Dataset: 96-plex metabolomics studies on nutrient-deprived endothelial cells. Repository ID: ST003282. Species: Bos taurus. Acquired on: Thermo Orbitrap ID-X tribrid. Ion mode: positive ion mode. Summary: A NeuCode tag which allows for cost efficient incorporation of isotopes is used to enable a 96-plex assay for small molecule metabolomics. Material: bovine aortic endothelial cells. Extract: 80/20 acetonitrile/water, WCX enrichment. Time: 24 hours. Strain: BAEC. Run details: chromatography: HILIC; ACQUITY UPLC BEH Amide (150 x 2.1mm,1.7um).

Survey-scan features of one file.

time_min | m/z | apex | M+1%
21.52 | 223.248 | 1.8e5 | -
21.54 | 223.248 | 1.6e5 | -
21.57 | 227.245 | 2.6e5 | 17
21.61 | 223.248 | 1.3e5 | -
21.62 | 227.245 | 5.4e5 | -
21.62 | 224.250 | 1.1e5 | -
21.64 | 225.188 | 1.2e5 | -
21.66 | 227.245 | 7.7e5 | -
21.68 | 226.239 | 1.4e5 | -
21.68 | 225.188 | 1.5e5 | 6
21.69 | 227.246 | 8.4e5 | 13
21.70 | 223.248 | 1.4e5 | -
21.71 | 227.268 | 5.0e5 | 8
21.71 | 224.249 | 3.3e5 | 7
21.73 | 226.271 | 1.5e5 | -
21.74 | 222.255 | 5.5e5 | -
21.74 | 222.250 | 5.4e5 | -
21.74 | 228.279 | 1.2e6 | -
21.76 | 227.277 | 1.0e6 | -
21.76 | 226.239 | 1.1e5 | -
21.77 | 226.271 | 7.8e5 | 26
21.77 | 220.693 | 1.2e5 | -
21.78 | 221.245 | 6.5e5 | -
21.78 | 223.258 | 5.6e5 | -
21.78 | 223.172 | 2.4e5 | -
21.78 | 221.247 | 2.0e5 | -
21.78 | 222.261 | 1.3e5 | -
21.79 | 227.269 | 2.4e5 | -
21.79 | 223.246 | 1.2e5 | -
21.80 | 225.269 | 5.3e5 | -
21.81 | 227.261 | 1.6e5 | -
21.81 | 221.243 | 8.8e5 | -
21.81 | 225.268 | 5.7e5 | -
21.81 | 224.249 | 5.0e5 | 18
21.81 | 227.280 | 1.5e5 | -
21.82 | 226.271 | 8.8e5 | -
21.82 | 224.268 | 7.7e5 | -
21.82 | 229.284 | 5.5e5 | 12
21.82 | 221.326 | 1.5e5 | 20
21.83 | 222.237 | 4.6e5 | 21
21.83 | 223.256 | 3.6e5 | -
21.83 | 225.188 | 1.6e5 | 17
21.84 | 224.263 | 1.1e6 | 11
21.84 | 223.258 | 7.2e5 | -
21.84 | 229.286 | 6.5e5 | 10
21.84 | 226.274 | 5.8e5 | -
21.84 | 221.231 | 1.2e5 | 23
21.86 | 224.262 | 1.2e6 | -
21.87 | 230.224 | 3.2e5 | -
21.87 | 227.261 | 2.1e5 | -
21.88 | 229.221 | 2.9e5 | -
21.88 | 221.247 | 1.9e5 | -
21.89 | 224.268 | 7.4e5 | 14
21.89 | 223.259 | 6.5e5 | -
21.90 | 225.278 | 9.0e5 | -
21.90 | 224.249 | 4.2e5 | -
21.90 | 230.224 | 4.1e5 | -
21.90 | 221.260 | 3.7e5 | -
21.90 | 229.218 | 2.4e5 | -
21.91 | 227.245 | 1.2e5 | -
21.92 | 226.275 | 3.6e5 | -
21.92 | 229.221 | 3.6e5 | -
21.92 | 223.256 | 1.4e5 | -
21.93 | 230.216 | 6.7e5 | -
21.94 | 225.294 | 2.3e5 | -
21.94 | 224.278 | 1.3e5 | -
21.94 | 224.250 | 2.5e5 | -
21.94 | 227.261 | 2.3e5 | -
21.95 | 227.277 | 6.4e5 | -
21.95 | 222.263 | 3.1e5 | -
21.95 | 224.268 | 2.8e5 | -
21.95 | 224.291 | 1.3e5 | -
21.96 | 222.252 | 9.6e5 | -
21.96 | 222.256 | 5.8e5 | -
21.96 | 229.287 | 2.7e5 | -
21.97 | 221.245 | 6.1e5 | -
21.97 | 223.260 | 2.6e5 | -
21.97 | 228.209 | 1.9e5 | -
21.99 | 227.285 | 4.9e5 | -
21.99 | 227.306 | 2.6e5 | -
21.99 | 224.271 | 2.5e5 | -
21.99 | 229.221 | 2.0e5 | -
21.99 | 227.114 | 1.3e5 | -
21.99 | 226.294 | 1.2e5 | -
22.00 | 227.286 | 5.5e5 | -
22.01 | 225.276 | 5.5e5 | -
22.01 | 224.272 | 3.1e5 | -
22.01 | 223.262 | 2.9e5 | -
22.01 | 227.308 | 1.9e5 | -
22.01 | 227.277 | 4.1e5 | -
22.02 | 221.263 | 9.7e5 | -
22.02 | 220.241 | 3.5e5 | -
22.02 | 229.301 | 2.4e5 | -
22.03 | 224.269 | 2.0e5 | -
22.04 | 222.257 | 1.8e5 | -
22.04 | 224.260 | 1.7e5 | -
22.06 | 226.273 | 3.2e5 | -
22.06 | 221.257 | 2.1e5 | 22
22.06 | 223.239 | 1.6e5 | -
22.07 | 226.255 | 3.3e5 | -
22.07 | 228.284 | 2.6e5 | -
22.07 | 221.272 | 1.3e5 | 40
22.07 | 220.263 | 1.3e5 | -
22.07 | 225.260 | 3.5e5 | -
22.07 | 227.278 | 2.6e5 | -
22.07 | 225.266 | 1.8e5 | -
22.07 | 222.272 | 1.5e5 | -
22.07 | 220.248 | 1.1e5 | -
22.08 | 220.257 | 2.3e5 | 41
22.08 | 226.266 | 2.3e5 | -
22.08 | 229.300 | 1.6e5 | -
22.09 | 226.272 | 4.2e5 | -
22.09 | 220.272 | 3.9e5 | 21
22.09 | 221.270 | 2.6e5 | 21
22.09 | 220.269 | 1.8e5 | 45
22.09 | 221.281 | 1.6e5 | -
22.09 | 220.245 | 1.3e5 | -
22.10 | 227.261 | 1.5e5 | 27
22.10 | 221.273 | 1.3e5 | -
22.11 | 225.260 | 3.3e5 | -
22.11 | 221.278 | 2.6e5 | 22
22.11 | 222.287 | 2.5e5 | 27
22.11 | 227.279 | 2.3e5 | -
22.11 | 221.275 | 2.0e5 | 29
22.11 | 227.270 | 1.9e5 | -
22.11 | 222.278 | 1.7e5 | 28
22.11 | 228.295 | 1.6e5 | -
22.11 | 222.290 | 1.5e5 | 44
22.11 | 225.248 | 1.4e5 | -
22.11 | 222.281 | 1.3e5 | -
22.12 | 220.773 | 1.9e5 | -
22.12 | 222.282 | 1.7e5 | 17
22.12 | 220.276 | 1.1e5 | 46
22.13 | 220.269 | 1.6e5 | -
22.13 | 222.285 | 1.2e5 | -
22.14 | 230.234 | 4.4e5 | -
22.14 | 220.273 | 2.6e5 | 42
22.14 | 229.297 | 2.0e5 | -
22.14 | 222.276 | 2.0e5 | -
22.14 | 221.284 | 1.6e5 | 27
22.14 | 221.281 | 1.6e5 | 28
22.14 | 224.282 | 1.5e5 | -
22.14 | 225.288 | 3.0e5 | -
22.14 | 226.291 | 2.5e5 | -
22.15 | 225.282 | 3.2e5 | -
22.16 | 226.276 | 9.0e5 | -
22.16 | 225.273 | 6.5e5 | -
22.16 | 221.257 | 4.9e5 | 25
22.16 | 229.298 | 2.9e5 | -
22.16 | 228.291 | 2.8e5 | -
22.16 | 228.288 | 2.1e5 | -
22.17 | 224.279 | 8.9e5 | -
22.17 | 225.270 | 8.9e5 | -
22.17 | 223.275 | 3.8e5 | -
22.17 | 226.267 | 3.8e5 | -
22.17 | 226.245 | 1.4e5 | -
22.18 | 225.285 | 8.6e5 | -
22.18 | 222.266 | 6.3e5 | -
22.18 | 224.276 | 5.5e5 | -
22.18 | 223.267 | 2.0e5 | -
22.18 | 230.268 | 1.9e5 | -
22.18 | 227.295 | 1.7e5 | -
22.19 | 226.279 | 3.4e5 | -
22.19 | 226.288 | 2.9e5 | -
22.19 | 224.233 | 1.5e5 | -
22.20 | 227.282 | 1.7e5 | -
22.20 | 229.301 | 1.4e5 | -
22.20 | 230.289 | 1.1e5 | -
22.20 | 230.309 | 1.1e5 | -
22.20 | 225.248 | 5.5e5 | 11
22.20 | 226.273 | 4.1e5 | -
22.21 | 226.254 | 6.1e5 | -
22.21 | 230.235 | 1.6e5 | -
22.22 | 222.251 | 9.6e5 | 25
22.22 | 227.270 | 4.5e5 | -
22.22 | 226.245 | 1.9e5 | -
22.23 | 224.233 | 1.6e5 | -
22.24 | 229.292 | 2.7e5 | -
22.24 | 230.280 | 1.9e5 | -
22.24 | 223.251 | 1.8e5 | -
22.24 | 227.204 | 1.1e5 | -
22.25 | 225.248 | 5.3e5 | -
22.25 | 226.273 | 5.2e5 | -
22.25 | 226.267 | 3.4e5 | -
22.25 | 230.310 | 1.9e5 | -
22.26 | 229.293 | 2.4e5 | 20
22.26 | 228.276 | 1.4e5 | -
22.26 | 229.283 | 1.3e5 | 19
22.26 | 221.260 | 7.5e5 | -
22.26 | 221.248 | 7.4e5 | -
22.26 | 220.254 | 1.8e5 | -
22.27 | 227.270 | 4.4e5 | 14
22.27 | 221.311 | 4.2e5 | -
22.27 | 223.250 | 3.0e5 | -
22.27 | 229.285 | 2.2e5 | -
22.27 | 230.313 | 1.3e5 | -
22.27 | 224.253 | 1.3e5 | -
22.27 | 221.325 | 6.2e5 | 7
22.27 | 216.141 | 3.5e5 | -
22.27 | 223.172 | 2.4e5 | -
22.27 | 223.245 | 1.9e5 | -
22.29 | 227.264 | 1.4e5 | -
22.29 | 222.313 | 5.1e5 | 13
22.29 | 222.304 | 5.1e5 | 7
22.29 | 220.300 | 3.5e5 | -
22.29 | 220.238 | 3.0e5 | -
22.29 | 220.245 | 2.7e5 | -
22.29 | 223.239 | 1.4e5 | -
22.29 | 216.215 | 1.1e5 | -
22.31 | 224.243 | 1.7e5 | -
22.31 | 230.241 | 1.5e5 | -
22.31 | 223.240 | 1.2e5 | -
22.31 | 222.305 | 4.2e5 | -
22.31 | 221.261 | 2.5e5 | -
22.31 | 215.214 | 2.0e5 | -
22.33 | 224.269 | 3.8e5 | -
22.33 | 227.279 | 1.6e5 | -
22.33 | 222.313 | 3.5e5 | -
22.33 | 219.232 | 3.2e5 | -
22.33 | 222.304 | 3.2e5 | 11
22.33 | 221.248 | 2.6e5 | -
22.33 | 214.204 | 2.5e5 | -
22.33 | 220.248 | 2.0e5 | -
22.33 | 214.203 | 1.8e5 | -
22.33 | 221.251 | 1.7e5 | -
22.34 | 223.236 | 1.3e5 | -
22.34 | 217.300 | 6.7e5 | -
22.34 | 218.225 | 3.4e5 | 13
22.34 | 216.197 | 1.4e5 | -
22.34 | 219.208 | 1.1e5 | -
22.36 | 224.245 | 1.6e5 | -
22.36 | 220.300 | 6.4e5 | -
22.36 | 214.249 | 1.2e5 | -
22.38 | 224.269 | 3.8e5 | -
22.38 | 222.251 | 1.3e5 | -
22.40 | 216.308 | 9.2e5 | -
22.41 | 217.312 | 8.2e5 | -
22.41 | 218.312 | 4.9e5 | -
22.41 | 216.297 | 3.4e5 | -
22.41 | 216.300 | 2.3e5 | -
22.41 | 216.273 | 1.6e5 | -
22.43 | 223.222 | 2.9e5 | 18
22.43 | 221.306 | 6.6e5 | 18
22.43 | 215.288 | 6.0e5 | -
22.43 | 214.275 | 1.9e5 | -
22.45 | 225.274 | 3.1e5 | -
22.45 | 224.251 | 2.4e5 | -
22.45 | 217.312 | 4.8e5 | -
22.47 | 223.245 | 3.4e5 | -
22.47 | 221.335 | 3.6e5 | -
22.47 | 218.313 | 3.0e5 | -
22.47 | 221.212 | 1.2e5 | -
22.48 | 229.271 | 4.3e5 | -
22.48 | 226.238 | 3.1e5 | -
22.48 | 229.279 | 2.8e5 | -
22.48 | 226.250 | 2.5e5 | -
22.48 | 227.253 | 1.7e5 | -
22.48 | 221.317 | 7.4e5 | -
22.48 | 223.222 | 4.5e5 | -
22.48 | 215.282 | 2.9e5 | -
22.48 | 216.209 | 1.1e5 | -
22.50 | 222.216 | 4.2e5 | -
22.50 | 225.274 | 3.0e5 | 22
22.50 | 226.283 | 2.0e5 | -
22.50 | 225.234 | 2.0e5 | -
22.50 | 227.256 | 1.9e5 | -
22.50 | 229.301 | 1.6e5 | -
22.50 | 214.276 | 4.9e5 | -
22.50 | 215.279 | 4.6e5 | -
22.50 | 218.237 | 2.2e5 | -
22.50 | 214.282 | 1.5e5 | -
22.50 | 216.279 | 1.5e5 | -
22.52 | 227.272 | 6.2e5 | -
22.52 | 229.283 | 5.8e5 | -
22.52 | 223.318 | 3.2e5 | -
22.52 | 222.218 | 3.0e5 | 13
22.52 | 230.280 | 2.8e5 | -
22.52 | 230.289 | 2.1e5 | -
22.52 | 227.250 | 1.8e5 | 14
22.52 | 217.286 | 7.7e5 | -
22.52 | 214.300 | 2.3e5 | -
22.52 | 220.304 | 1.1e5 | -
22.54 | 226.267 | 6.4e5 | -
22.54 | 228.276 | 5.3e5 | -
22.54 | 229.285 | 2.1e5 | -
22.54 | 223.247 | 1.7e5 | -
22.54 | 230.308 | 1.3e5 | -
22.54 | 224.253 | 1.1e5 | -
22.54 | 217.313 | 4.2e5 | -
22.55 | 227.270 | 6.4e5 | 26
22.55 | 222.251 | 2.5e5 | -
22.55 | 229.302 | 1.7e5 | -
22.55 | 216.280 | 3.2e5 | -
22.55 | 220.305 | 3.2e5 | -
22.55 | 218.289 | 1.5e5 | -
22.57 | 229.271 | 1.2e6 | -
22.57 | 229.280 | 8.7e5 | 10
22.57 | 230.277 | 5.4e5 | -
22.57 | 227.261 | 4.5e5 | -
22.57 | 226.282 | 2.7e5 | -
22.57 | 224.270 | 2.1e5 | -
22.57 | 219.293 | 3.2e5 | -
22.57 | 222.339 | 3.0e5 | -
22.57 | 216.298 | 2.6e5 | -
22.57 | 216.288 | 2.2e5 | -
22.59 | 230.286 | 5.9e5 | -
22.59 | 228.265 | 4.7e5 | -
22.59 | 225.249 | 3.6e5 | -
22.59 | 224.324 | 2.7e5 | 22
22.59 | 230.204 | 1.6e5 | -
22.59 | 222.317 | 1.1e6 | -
22.59 | 218.304 | 1.1e6 | -
22.59 | 218.298 | 7.9e5 | -
22.59 | 217.313 | 4.3e5 | -
22.59 | 215.304 | 3.3e5 | -
22.59 | 222.332 | 1.9e5 | -
22.60 | 222.251 | 3.2e5 | -
22.60 | 218.311 | 1.0e6 | -
22.60 | 215.279 | 9.9e5 | -
22.60 | 215.298 | 9.7e5 | -
22.60 | 220.313 | 9.3e5 | -
22.60 | 219.304 | 5.1e5 | -
22.60 | 215.292 | 5.1e5 | -
22.60 | 219.326 | 4.8e5 | -
22.60 | 220.238 | 4.7e5 | -
22.60 | 216.280 | 4.3e5 | -
22.60 | 217.304 | 4.2e5 | -
22.60 | 217.310 | 4.0e5 | -
22.60 | 222.341 | 3.0e5 | -
22.60 | 215.295 | 2.1e5 | -
22.62 | 226.255 | 3.5e5 | -
22.62 | 222.311 | 2.9e5 | -
22.62 | 226.238 | 1.7e5 | 19
22.62 | 218.247 | 6.8e5 | -
22.62 | 216.282 | 4.3e5 | -
22.62 | 220.329 | 3.9e5 | -
22.62 | 218.292 | 3.7e5 | -
22.62 | 215.301 | 2.2e5 | -
22.62 | 223.271 | 1.8e5 | -
22.62 | 217.230 | 1.8e5 | -
22.62 | 223.348 | 1.4e5 | -
22.64 | 223.312 | 2.8e5 | -
22.64 | 226.283 | 2.6e5 | -
22.64 | 225.275 | 2.5e5 | -
22.64 | 229.273 | 2.0e5 | -
22.64 | 227.273 | 1.3e5 | -
22.64 | 229.196 | 1.1e5 | -
22.64 | 219.310 | 1.1e6 | -
22.64 | 218.298 | 7.7e5 | -
22.64 | 215.306 | 2.0e5 | -
22.66 | 222.305 | 2.8e5 | -
22.66 | 227.290 | 1.6e5 | -
22.66 | 216.298 | 7.2e5 | -
22.66 | 220.235 | 6.3e5 | -
22.66 | 220.309 | 6.2e5 | -
22.66 | 222.329 | 4.5e5 | -
22.66 | 218.289 | 2.6e5 | -
22.66 | 215.267 | 1.6e5 | -
22.66 | 217.319 | 1.4e5 | -
22.67 | 224.270 | 2.3e5 | -
22.67 | 224.324 | 1.8e5 | -
22.67 | 223.264 | 5.2e5 | -
22.67 | 215.273 | 4.2e5 | -
22.67 | 222.251 | 4.0e5 | -
22.67 | 222.248 | 1.5e5 | -
22.69 | 226.279 | 6.4e5 | -
22.69 | 225.272 | 5.3e5 | -
22.69 | 227.285 | 4.5e5 | -
22.69 | 226.285 | 3.4e5 | -
22.69 | 230.310 | 2.8e5 | -
22.69 | 224.267 | 2.1e5 | -
22.69 | 219.320 | 8.9e5 | -
22.69 | 216.301 | 4.0e5 | -
22.69 | 216.292 | 3.9e5 | -
22.69 | 217.241 | 3.4e5 | -
22.69 | 217.243 | 3.3e5 | -
22.69 | 217.292 | 3.3e5 | -
22.69 | 222.292 | 3.0e5 | 25
22.69 | 216.286 | 2.7e5 | -
22.69 | 217.295 | 2.6e5 | -
22.69 | 216.213 | 1.2e5 | -
22.71 | 228.291 | 8.4e5 | 12
22.71 | 223.264 | 5.5e5 | -
22.71 | 229.304 | 4.0e5 | -
22.71 | 228.288 | 2.7e5 | -
22.71 | 225.279 | 2.4e5 | -
22.71 | 224.266 | 2.3e5 | -
22.71 | 229.220 | 2.1e5 | -
22.71 | 229.295 | 1.3e5 | -
22.71 | 219.235 | 1.1e6 | -
22.71 | 218.247 | 8.5e5 | -
22.71 | 217.222 | 4.4e5 | -
22.71 | 216.304 | 3.3e5 | -
22.71 | 216.293 | 2.5e5 | -
22.71 | 217.289 | 2.2e5 | -
22.71 | 216.226 | 2.1e5 | -
22.71 | 223.271 | 1.9e5 | -
22.71 | 216.310 | 1.2e5 | -
22.71 | 216.200 | 1.1e5 | -
22.73 | 227.292 | 7.4e5 | -
